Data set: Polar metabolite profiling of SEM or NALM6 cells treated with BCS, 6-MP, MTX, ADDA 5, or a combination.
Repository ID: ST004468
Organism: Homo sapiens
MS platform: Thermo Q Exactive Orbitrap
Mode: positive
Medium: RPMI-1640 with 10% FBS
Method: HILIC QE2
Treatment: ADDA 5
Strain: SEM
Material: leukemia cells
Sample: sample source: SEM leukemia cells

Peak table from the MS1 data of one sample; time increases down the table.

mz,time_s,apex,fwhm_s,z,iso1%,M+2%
876.919,222,2.9e5,25,1,63,-
172.080,222,2.8e5,23,-,-,-
150.103,222,2.5e5,26,-,-,-
442.912,222,2.5e5,52,-,-,-
115.039,222,2.4e5,22,-,-,-
113.023,222,2.2e5,17,-,-,-
109.076,222,2.1e5,39,-,-,-
268.049,222,1.8e5,9,-,-,-
121.040,222,1.6e5,26,-,-,-
84.508,222,1.4e5,13,-,-,-
312.115,222,1.4e5,33,-,-,-
97.102,222,1.0e5,14,-,-,-
846.903,223,7.4e5,25,1,31,-
150.055,223,3.7e5,39,-,-,-
447.113,223,1.4e5,22,-,-,-
161.096,223,1.3e5,32,-,-,-
522.027,223,1.2e5,10,-,-,-
360.111,225,4.3e5,20,-,-,-
174.102,225,2.5e5,30,-,-,-
199.027,225,1.9e5,25,-,-,-
99.055,225,1.5e5,10,-,-,-
256.129,225,1.4e5,26,-,-,-
329.004,225,1.1e5,12,-,-,-
470.032,226,2.6e5,67,-,-,-
127.050,226,1.8e5,20,-,-,-
306.263,226,1.8e5,93,-,-,-
315.118,228,5.5e5,75,-,-,-
234.097,228,3.1e5,65,-,-,-
399.103,228,3.1e5,45,-,-,-
431.093,228,2.4e5,35,-,-,-
848.900,228,2.1e5,14,-,-,-
170.096,228,1.8e5,164,-,-,-
203.062,228,1.2e5,22,-,-,-
198.076,228,1.2e5,23,-,-,-
719.576,228,1.2e5,16,-,-,-
187.079,228,1.1e5,12,-,-,-
775.602,228,9.3e4,14,-,-,-
446.010,229,7.6e5,27,1,15,-
133.076,229,6.8e5,17,-,-,-
480.948,229,2.8e5,61,-,-,-
